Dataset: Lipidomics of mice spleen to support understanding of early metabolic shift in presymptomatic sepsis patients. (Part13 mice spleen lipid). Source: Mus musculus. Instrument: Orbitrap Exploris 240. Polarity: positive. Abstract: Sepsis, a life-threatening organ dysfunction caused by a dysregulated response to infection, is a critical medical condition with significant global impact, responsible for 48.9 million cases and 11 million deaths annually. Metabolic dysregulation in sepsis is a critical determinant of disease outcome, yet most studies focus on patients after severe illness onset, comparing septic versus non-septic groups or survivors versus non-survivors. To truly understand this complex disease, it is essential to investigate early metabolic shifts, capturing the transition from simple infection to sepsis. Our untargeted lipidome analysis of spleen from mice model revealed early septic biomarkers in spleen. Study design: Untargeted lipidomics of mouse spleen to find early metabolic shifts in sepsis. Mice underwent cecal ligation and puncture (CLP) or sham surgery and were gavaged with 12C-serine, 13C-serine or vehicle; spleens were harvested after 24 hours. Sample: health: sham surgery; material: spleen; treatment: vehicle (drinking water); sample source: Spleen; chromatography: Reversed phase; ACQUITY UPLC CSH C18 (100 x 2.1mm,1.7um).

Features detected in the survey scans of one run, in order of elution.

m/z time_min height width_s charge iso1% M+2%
1263.192 13.85 3.0e5 8 - - -
855.741 13.85 2.9e5 3 - - -
628.551 13.85 2.6e5 8 - - -
470.369 13.85 2.4e5 14 - - -
884.775 13.85 2.3e5 3 - - -
1217.235 13.85 2.0e5 5 - - -
1344.239 13.85 1.8e5 11 - - -
722.528 13.86 1.9e6 64 1 50 19
789.684 13.86 1.3e6 5 1 46 -
666.602 13.86 8.8e5 3 - - -
1269.262 13.86 6.3e5 5 1 72 40
1444.381 13.86 6.0e5 3 1 119 -
766.654 13.86 3.8e5 3 1 49 -
800.617 13.86 3.0e5 4 - - -
710.517 13.86 2.5e5 15 - - -
614.484 13.86 2.2e5 9 - - -
1262.193 13.86 2.1e5 7 - - -
611.185 13.86 1.8e5 14 - - -
664.588 13.87 2.2e6 4 1 46 -
669.544 13.87 1.3e6 4 1 54 -
685.517 13.87 6.4e5 4 1 52 -
1267.268 13.87 4.7e5 3 - - -
822.622 13.87 3.9e5 3 - - -
1322.325 13.87 3.9e5 5 1 90 -
922.771 13.87 2.8e5 5 - - -
955.758 13.87 2.4e5 3 - - -
629.554 13.87 2.4e5 4 - - -
692.618 13.87 2.4e5 3 - - -
258.098 13.87 1.9e5 14 - - -
1082.255 13.88 2.1e6 4 1 103 -
1054.221 13.88 9.9e5 3 1 88 86
1068.238 13.88 6.7e5 3 1 97 97
950.802 13.88 4.3e5 4 1 46 -
1052.209 13.88 3.9e5 3 1 83 -
1210.272 13.88 2.9e5 3 - - -
1288.270 13.88 2.7e5 8 - - -
1416.223 13.88 2.0e5 3 - - -
572.436 13.88 2.0e5 15 - - -
708.512 13.89 2.0e6 35 1 54 -
698.255 13.89 2.0e6 4 1 63 51
892.541 13.89 2.0e5 12 - - -
684.570 13.90 1.5e6 5 - - -
808.618 13.90 8.9e5 3 1 49 -
705.688 13.90 8.7e5 3 1 66 -
1342.334 13.90 3.8e5 10 - - -
827.700 13.92 7.3e5 5 - - -
642.580 13.92 7.2e5 4 - - -
554.176 13.92 3.0e5 22 - - -
1261.373 13.93 2.4e6 4 - - -
1186.307 13.93 1.9e6 3 1 97 -
1102.318 13.93 1.4e6 3 1 75 80
1310.197 13.93 1.3e6 4 1 106 104
764.574 13.93 1.1e6 35 - - -
620.598 13.93 1.1e6 5 - - -
1370.263 13.93 9.8e5 5 - - -
1119.326 13.93 5.7e5 7 - - -
388.254 13.93 5.6e5 7 - - -
438.379 13.93 5.6e5 7 - - -
804.692 13.93 5.0e5 4 - - -
1160.358 13.93 3.9e5 3 - - -
540.447 13.93 3.1e5 18 - - -
1241.272 13.94 2.3e6 3 - - -
1221.489 13.94 2.1e6 3 - - -
1172.306 13.94 1.8e6 3 - - -
299.062 13.94 1.7e6 5 - - -
359.028 13.94 1.4e6 4 - - -
1247.357 13.94 1.4e6 4 - - -
1206.324 13.94 9.5e5 3 1 88 -
1141.206 13.94 9.4e5 3 1 74 -
1367.259 13.94 9.1e5 4 1 85 72
1235.359 13.94 7.8e5 3 1 65 -
1278.508 13.94 6.8e5 3 - - -
305.591 13.94 6.7e5 3 - - -
305.341 13.94 6.7e5 3 2 55 -
1366.259 13.94 6.6e5 5 - - -
305.091 13.94 6.5e5 3 - - -
1088.321 13.94 6.4e5 3 - - -
1205.326 13.94 6.1e5 4 - - -
285.010 13.94 5.6e5 4 - - -
1340.335 13.94 4.1e5 11 - - -
702.413 13.94 3.1e5 24 - - -
355.070 13.95 1.2e6 5 1 39 -
268.978 13.95 7.1e5 5 - - -
1155.183 13.95 5.7e5 5 1 91 -
1140.206 13.95 4.4e5 8 - - -
1163.285 13.96 1.1e6 5 1 76 70
823.666 13.96 7.8e5 5 - - -
1162.284 13.96 7.0e5 5 - - -
765.577 13.96 5.6e5 35 - - -
624.237 13.96 4.2e5 26 - - -
1445.256 13.97 1.1e6 9 1 73 39
828.650 13.97 1.1e6 3 - - -
999.289 13.97 7.5e5 4 1 98 63
1332.224 13.97 7.4e5 7 - - -
1264.207 13.97 7.4e5 3 - - -
1286.271 13.97 6.8e5 15 1 76 -
963.252 13.97 5.5e5 3 - - -
1285.275 13.97 4.8e5 23 - - -
639.659 13.97 3.4e5 38 - - -
1372.362 13.97 3.1e5 3 - - -
278.893 13.97 2.8e5 9 - - -
1082.373 13.98 1.2e6 3 1 101 85
936.306 13.98 1.2e6 3 1 93 -
983.297 13.98 9.6e5 3 1 92 68
982.295 13.98 9.5e5 4 - - -
1279.223 13.98 7.0e5 3 1 100 57
1081.362 13.98 7.0e5 3 - - -
1242.177 13.98 7.0e5 3 - - -
998.289 13.98 6.9e5 3 - - -
833.605 13.98 6.7e5 3 - - -
610.625 13.98 4.3e5 21 - - -
830.657 13.98 2.9e5 3 - - -
814.688 13.98 2.4e5 9 - - -
1114.341 13.99 1.3e6 3 1 71 -
1112.339 13.99 1.1e6 3 1 101 -
1327.315 13.99 3.6e5 13 - - -
810.636 13.99 2.6e5 3 - - -
699.256 13.99 2.2e5 12 - - -
558.421 13.99 2.0e5 12 - - -
628.551 14.00 1.1e6 7 1 27 -
664.588 14.00 6.7e5 3 1 42 -
745.243 14.00 5.9e5 3 1 60 -
669.543 14.00 5.7e5 3 - - -
633.507 14.00 3.8e5 6 1 48 -
1309.296 14.00 3.7e5 3 - - -
684.614 14.00 2.5e5 7 - - -
372.102 14.00 2.0e5 9 - - -
744.241 14.01 6.6e5 3 - - -
649.480 14.01 3.1e5 5 - - -
967.318 14.01 2.8e5 5 1 65 -
966.316 14.01 2.6e5 3 - - -
809.625 14.01 1.9e5 3 - - -
1140.733 14.03 1.6e6 3 1 78 27
776.652 14.03 8.2e5 5 1 44 -
1079.238 14.03 6.9e5 3 - - -
1067.644 14.03 5.3e5 3 1 92 -
1202.224 14.03 3.3e5 3 - - -
1120.329 14.03 3.1e5 4 - - -
1040.256 14.03 3.1e5 3 - - -
1084.669 14.03 3.0e5 3 - - -
1217.238 14.03 2.9e5 3 - - -
1039.251 14.03 2.6e5 5 - - -
949.199 14.03 2.2e5 3 - - -
424.363 14.03 2.1e5 12 - - -
1101.308 14.03 2.0e5 5 - - -
220.935 14.03 1.8e5 11 - - -
1218.255 14.04 2.3e6 4 1 102 108
1116.337 14.04 1.0e6 7 1 91 94
1080.240 14.04 8.7e5 4 1 103 76
1095.217 14.04 7.9e5 5 1 106 88
1105.316 14.04 5.9e5 5 1 67 26
1197.140 14.04 5.8e5 7 1 108 -
1203.224 14.04 4.8e5 6 - - -
1159.183 14.04 3.7e5 3 1 102 109
1371.366 14.04 1.9e5 5 - - -
593.598 14.05 9.8e5 5 1 35 -
1136.345 14.05 3.2e5 5 - - -
1042.253 14.05 2.0e5 3 - - -
967.227 14.06 1.1e6 4 1 88 56
659.522 14.06 1.1e6 5 1 46 -
666.687 14.06 9.1e5 5 1 40 -
710.629 14.06 7.5e5 5 1 52 -
675.496 14.06 5.6e5 5 1 61 -
696.614 14.06 4.6e5 5 - - -
812.697 14.06 2.6e5 3 - - -
829.689 14.06 1.8e5 5 - - -
657.543 14.06 1.8e5 3 - - -
966.226 14.07 1.1e6 3 - - -
1227.299 14.07 5.4e5 2 - - -
1480.243 14.07 2.2e5 9 - - -
652.587 14.07 2.0e5 3 - - -
668.620 14.07 2.0e5 7 - - -
950.802 14.07 1.9e5 12 - - -
615.580 14.07 1.8e5 7 - - -
878.700 14.08 5.3e5 5 1 57 -
760.666 14.08 2.0e5 3 - - -
653.549 14.09 3.6e5 3 - - -
648.593 14.09 2.6e5 3 - - -
852.685 14.10 3.6e5 6 1 54 -
833.606 14.10 3.2e5 6 - - -
1157.271 14.10 2.9e5 3 - - -
666.641 14.10 2.7e5 3 - - -
884.714 14.10 2.6e5 3 - - -
793.613 14.10 2.4e5 4 - - -
856.681 14.10 2.2e5 4 - - -
1144.273 14.11 1.8e6 4 1 93 98
1158.288 14.11 1.5e6 4 1 104 -
1190.313 14.11 1.1e6 5 1 106 94
634.614 14.11 8.0e5 4 1 42 -
1137.172 14.11 4.7e5 5 1 112 81
1141.212 14.11 4.7e5 5 - - -
1250.226 14.11 4.4e5 5 1 119 -
656.597 14.11 3.9e5 3 - - -
1157.183 14.11 3.6e5 5 1 45 -
983.254 14.11 3.2e5 3 1 80 54
1143.265 14.11 3.1e5 4 - - -
1101.215 14.11 3.0e5 3 1 44 -
670.610 14.11 3.0e5 3 - - -
616.603 14.11 3.0e5 3 - - -
810.638 14.11 2.2e5 3 - - -
